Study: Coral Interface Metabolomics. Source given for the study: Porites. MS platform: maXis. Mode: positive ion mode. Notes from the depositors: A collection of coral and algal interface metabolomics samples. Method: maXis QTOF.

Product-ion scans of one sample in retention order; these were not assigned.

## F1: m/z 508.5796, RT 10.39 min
strong (>30%): 508.5799
medium (5-30%): 80.9316 82.9310 98.9122 125.0630 141.0109 147.0034 164.0977 217.0387 229.1613 244.8406 253.1024 283.1684 336.0240 337.0999 338.1043 455.2348 469.3761

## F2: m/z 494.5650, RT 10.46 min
strong (>30%): 494.5651
medium (5-30%): 66.9110 79.1122 130.1518 205.8757 215.9976 253.0363 377.1261 452.1148
weak (<5%): 121.0560 196.0774 200.9424 242.2844 249.1460 251.0480 270.3087 276.1247 335.8495

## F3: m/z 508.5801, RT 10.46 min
strong (>30%): 508.5787
medium (5-30%): 132.9748 133.9740 137.1287 140.9001 149.0523 168.8508 190.0140 196.1219 242.0431 242.8458 249.1115 275.0060 279.1322 297.2831 337.1129 449.2451 469.3759

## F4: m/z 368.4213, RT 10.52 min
strong (>30%): 368.4221
medium (5-30%): 109.0932 130.9442 172.0792 184.0225 196.8654 213.1172 214.1138 223.7761 230.1340 231.1393 309.1304 324.1883 324.3239 328.1482 331.1692 339.1500 350.3853

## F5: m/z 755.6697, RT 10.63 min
strong (>30%): 256.8148 374.7308 430.6943 432.6937 434.6885 436.6838 485.6968 488.6532 490.6518
medium (5-30%): 48.9092 212.8392 254.8188 271.1460 423.7555 486.6634 541.6531 543.6512 546.6027

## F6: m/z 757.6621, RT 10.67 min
strong (>30%): 430.6925 432.6914 434.6891 436.6842 486.6558 488.6549 490.6500 548.6060
medium (5-30%): 87.0326 254.8209 258.8120 314.7766 376.7383 428.6952 487.6868 489.6902 544.6148 546.6201

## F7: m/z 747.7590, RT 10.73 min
strong (>30%): 254.8168 256.8204 369.7789 370.7397 372.7368 374.7366 376.7281 425.7371 427.7413 428.6998 430.6979
medium (5-30%): 258.8143 266.1458 314.7801 373.7846 432.6969 480.7436 523.2974

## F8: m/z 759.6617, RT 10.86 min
strong (>30%): 198.8575 254.8170 256.8146 370.7374 372.7328 430.6963 432.6883 434.6862 488.6530 490.6501 544.6166 546.6113 548.6115
medium (5-30%): 95.0474 374.7312 436.6927 486.6564 550.6176

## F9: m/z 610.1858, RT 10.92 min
strong (>30%): 239.0893 285.0010 355.0687 357.0655
medium (5-30%): 73.0337 147.0571 167.0500 196.8581 221.0803 222.0804 240.0948 254.8150 262.7737 293.1681 299.0575 301.0662 356.0695 413.2044

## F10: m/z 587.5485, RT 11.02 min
strong (>30%): 587.5477
medium (5-30%): 89.0493 110.9977 124.0758 147.0037 148.0106 196.8582 200.8552 209.1002 213.0047 254.0969 276.9977 284.2740 357.1352 383.2077 404.2775 433.1207 499.2987

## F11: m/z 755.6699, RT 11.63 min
strong (>30%): 432.6931 434.6941 488.6548 490.6532 546.6016
medium (5-30%): 256.8183 372.7426 374.7329 376.7285 428.7036 430.6940 436.6959 485.6960 486.6641 487.6993 489.7026 492.6564 541.6720

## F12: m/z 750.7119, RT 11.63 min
strong (>30%): 256.8151 372.7383 376.7313 430.6929 486.6624
medium (5-30%): 196.8567 222.8770 246.8768 254.8150 269.2514 314.7787 374.7358 428.7047 432.6913 434.6971 483.6995 485.6903 577.0931

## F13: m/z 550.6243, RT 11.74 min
strong (>30%): 550.6296
medium (5-30%): 80.9366 135.0834 138.9111 151.0813 197.0785 197.9893 198.8581 206.8872 216.9165 222.9483 256.8094 258.8174 298.3450 314.7742 422.0070 450.9205 546.9680

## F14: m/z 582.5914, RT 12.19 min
strong (>30%): 281.2953 282.2760 283.2765
medium (5-30%): 47.9984 128.0802 189.0347 204.0568 206.8921 223.9429 233.0172 238.8554 256.8183 260.2362 299.2962 313.2090 397.2132 537.5347 579.8546

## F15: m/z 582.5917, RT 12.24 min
strong (>30%): 282.2746
medium (5-30%): 122.9333 127.8441 168.0688 185.0139 253.0993 253.2542 281.2916 283.2797 299.3033 337.1056 347.1372 348.9436 363.1858 410.9107 463.2906 537.5343 537.6522

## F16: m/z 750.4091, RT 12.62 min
strong (>30%): 430.6931 432.6914 709.3824 710.3780 711.3763
medium (5-30%): 165.1130 239.1508 372.7338 380.7170 427.7449 428.6980 434.6866 435.2867 483.6895 485.6971 486.6620 510.5643 712.3959

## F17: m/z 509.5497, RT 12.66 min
strong (>30%): 256.2592 283.1743 284.2933 337.1007 509.5487
medium (5-30%): 80.9353 108.9629 171.9573 196.8550 206.8955 208.8876 214.2135 235.9829 240.2529 242.2816 256.0241 269.0685 441.0755

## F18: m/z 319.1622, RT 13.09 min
strong (>30%): 213.1069 319.1627
medium (5-30%): 82.0515 107.0483 117.0300 211.0955 212.1002 214.1041 222.0797 234.1199 237.1064 238.1012 250.1034 260.1879 261.1035 262.1089 278.1343 302.1319

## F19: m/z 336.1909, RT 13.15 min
strong (>30%): 124.0749 213.1046 254.1360 296.1475 297.1513 336.1902
medium (5-30%): 106.0542 108.0516 123.0794 147.0852 170.0778 172.0784 214.0970 220.1871 221.0877 237.1116 255.1263 296.1820
